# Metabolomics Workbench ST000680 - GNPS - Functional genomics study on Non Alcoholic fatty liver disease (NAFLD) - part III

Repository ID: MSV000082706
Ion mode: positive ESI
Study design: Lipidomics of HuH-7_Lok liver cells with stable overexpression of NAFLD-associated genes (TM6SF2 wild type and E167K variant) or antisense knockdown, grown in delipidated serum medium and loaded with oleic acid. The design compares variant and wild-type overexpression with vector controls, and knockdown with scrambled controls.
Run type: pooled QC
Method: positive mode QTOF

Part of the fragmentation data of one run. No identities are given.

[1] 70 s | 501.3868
| Ion m/z | I(rel) |
| ----- | ----- |
| 59.062 | 852 |
| 102.125 | 59 |
| 119.090 | 68 |
| 223.154 | 70 |
| 277.113 | 39 |
| 381.222 | 61 |
| 415.210 | 32 |
| 419.170 | 39 |
| 419.187 | 78 |
| 419.202 | 32 |
| 430.369 | 49 |
| 438.359 | 33 |
| 442.251 | 33 |
| 456.306 | 67 |
| 465.368 | 67 |
| 483.381 | 154 |
| 484.339 | 52 |
| 484.348 | 86 |
| 501.387 | 999 |

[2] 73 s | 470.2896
| Ion m/z | I(rel) |
| ----- | ----- |
| 88.113 | 101 |
| 113.059 | 89 |
| 173.134 | 36 |
| 247.134 | 62 |
| 277.219 | 33 |
| 277.260 | 44 |
| 279.234 | 76 |
| 289.250 | 37 |
| 291.230 | 34 |
| 291.257 | 36 |
| 291.266 | 85 |
| 293.208 | 52 |
| 303.149 | 49 |
| 303.268 | 35 |
| 305.247 | 36 |
| 307.262 | 37 |
| 371.328 | 214 |
| 375.321 | 63 |
| 389.341 | 985 |
| 391.362 | 95 |
| 392.361 | 75 |
| 393.351 | 40 |
| 399.329 | 210 |
| 407.349 | 132 |
| 411.257 | 156 |
| 416.361 | 150 |
| 417.338 | 820 |
| 434.364 | 102 |
| 434.380 | 108 |
| 435.348 | 999 |
| 452.371 | 45 |
| 452.389 | 76 |
| 453.116 | 37 |
| 453.215 | 35 |
| 453.237 | 76 |
| 453.356 | 899 |

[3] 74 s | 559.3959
| Ion m/z | I(rel) |
| ----- | ----- |
| 59.063 | 31 |
| 104.107 | 102 |
| 105.111 | 29 |
| 162.956 | 34 |
| 499.222 | 117 |
| 500.224 | 781 |
| 541.369 | 28 |
| 559.393 | 999 |

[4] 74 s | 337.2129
| Ion m/z | I(rel) |
| ----- | ----- |
| 59.063 | 999 |
| 59.085 | 27 |
| 133.062 | 26 |
| 187.108 | 29 |
| 279.092 | 71 |
| 305.209 | 23 |
| 337.215 | 966 |

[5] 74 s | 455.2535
| Ion m/z | I(rel) |
| ----- | ----- |
| 59.063 | 288 |
| 105.069 | 12 |
| 119.084 | 60 |
| 151.109 | 11 |
| 153.171 | 7 |
| 177.097 | 12 |
| 223.212 | 9 |
| 284.176 | 15 |
| 301.135 | 10 |
| 391.360 | 35 |
| 395.057 | 6 |
| 395.100 | 12 |
| 395.346 | 52 |
| 397.203 | 17 |
| 401.341 | 82 |
| 414.277 | 18 |
| 419.337 | 18 |
| 419.353 | 46 |
| 423.272 | 18 |
| 437.273 | 24 |
| 437.326 | 12 |
| 437.355 | 27 |
| 437.364 | 18 |
| 437.391 | 24 |
| 455.254 | 999 |

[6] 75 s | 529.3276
| Ion m/z | I(rel) |
| ----- | ----- |
| 59.062 | 50 |
| 104.106 | 5 |
| 109.099 | 7 |
| 115.084 | 5 |
| 415.215 | 10 |
| 469.185 | 36 |
| 470.219 | 7 |
| 476.376 | 27 |
| 494.386 | 106 |
| 512.395 | 112 |
| 516.297 | 37 |
| 529.327 | 999 |

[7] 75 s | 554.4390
| Ion m/z | I(rel) |
| ----- | ----- |
| 104.108 | 77 |
| 211.209 | 55 |
| 221.151 | 35 |
| 223.170 | 41 |
| 239.176 | 29 |
| 277.216 | 79 |
| 279.228 | 131 |
| 337.255 | 35 |
| 343.260 | 44 |
| 355.259 | 40 |
| 359.292 | 63 |
| 361.269 | 36 |
| 389.331 | 56 |
| 391.353 | 65 |
| 393.297 | 28 |
| 405.301 | 28 |
| 407.292 | 29 |
| 413.270 | 309 |
| 465.361 | 122 |
| 483.228 | 73 |
| 483.259 | 162 |
| 483.383 | 145 |
| 494.337 | 94 |
| 495.336 | 42 |
| 496.311 | 93 |
| 496.333 | 223 |
| 501.368 | 31 |
| 501.391 | 392 |
| 507.238 | 42 |
| 507.247 | 48 |
| 519.406 | 999 |
| 537.369 | 33 |
| 537.378 | 33 |
| 537.413 | 912 |
| 542.320 | 509 |
| 544.356 | 55 |

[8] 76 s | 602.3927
| Ion m/z | I(rel) |
| ----- | ----- |
| 184.072 | 111 |
| 526.325 | 52 |
| 544.340 | 999 |
| 602.392 | 198 |

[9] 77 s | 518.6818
| Ion m/z | I(rel) |
| ----- | ----- |
| 104.110 | 199 |
| 111.077 | 77 |
| 119.085 | 209 |
| 147.076 | 30 |
| 159.065 | 329 |
| 184.073 | 999 |
| 210.971 | 71 |
| 258.114 | 39 |
| 263.247 | 79 |
| 313.277 | 129 |
| 365.295 | 46 |
| 381.290 | 47 |
| 415.207 | 96 |
| 437.292 | 51 |
| 455.178 | 156 |
| 455.316 | 311 |
| 459.245 | 547 |
| 459.255 | 104 |
| 483.250 | 53 |
| 483.306 | 53 |
| 483.345 | 214 |
| 487.762 | 54 |
| 494.332 | 108 |
| 500.295 | 163 |
| 500.395 | 109 |
| 501.380 | 436 |
| 502.329 | 163 |
| 516.311 | 470 |

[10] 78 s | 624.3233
| Ion m/z | I(rel) |
| ----- | ----- |
| 104.107 | 39 |
| 184.075 | 21 |
| 461.205 | 159 |
| 483.236 | 66 |
| 483.258 | 177 |
| 503.187 | 84 |
| 505.227 | 18 |
| 507.267 | 18 |
| 542.323 | 816 |
| 564.247 | 50 |
| 564.287 | 25 |
| 564.308 | 72 |
| 564.327 | 39 |
| 566.327 | 70 |
| 566.346 | 23 |
| 589.447 | 57 |
| 607.447 | 24 |
| 607.469 | 19 |
| 624.320 | 999 |

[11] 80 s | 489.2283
| Ion m/z | I(rel) |
| ----- | ----- |
| 59.063 | 234 |
| 119.084 | 85 |
| 120.089 | 65 |
| 133.065 | 25 |
| 134.065 | 9 |
| 135.077 | 9 |
| 135.085 | 8 |
| 136.084 | 13 |
| 147.067 | 7 |
| 249.113 | 21 |
| 250.116 | 30 |
| 282.146 | 32 |
| 295.190 | 13 |
| 299.260 | 10 |
| 337.201 | 30 |
| 389.266 | 11 |
| 392.359 | 7 |
| 415.213 | 64 |
| 416.215 | 191 |
| 418.374 | 49 |
| 425.365 | 11 |
| 430.268 | 8 |
| 431.169 | 54 |
| 435.312 | 8 |
| 436.390 | 30 |
| 471.282 | 24 |
| 471.343 | 19 |
| 472.277 | 346 |
| 472.330 | 28 |
| 487.670 | 8 |
| 489.224 | 999 |

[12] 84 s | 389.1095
| Ion m/z | I(rel) |
| ----- | ----- |
| 59.062 | 80 |
| 111.096 | 35 |
| 129.055 | 33 |
| 133.013 | 90 |
| 149.044 | 268 |
| 167.056 | 72 |
| 175.019 | 64 |
| 191.000 | 104 |
| 207.033 | 999 |
| 209.014 | 72 |
| 209.189 | 21 |
| 220.972 | 38 |
| 223.064 | 877 |
| 225.034 | 36 |
| 263.018 | 30 |
| 265.014 | 115 |
| 267.003 | 132 |
| 281.051 | 819 |
| 294.248 | 25 |
| 297.082 | 413 |
| 322.263 | 26 |
| 329.130 | 27 |
| 333.097 | 79 |
| 333.123 | 23 |
| 336.292 | 34 |
| 353.303 | 28 |
| 354.284 | 36 |
| 355.071 | 116 |
| 371.090 | 67 |
| 371.106 | 37 |
| 371.294 | 57 |
| 372.234 | 71 |
| 372.283 | 64 |
| 372.325 | 119 |
| 389.110 | 339 |
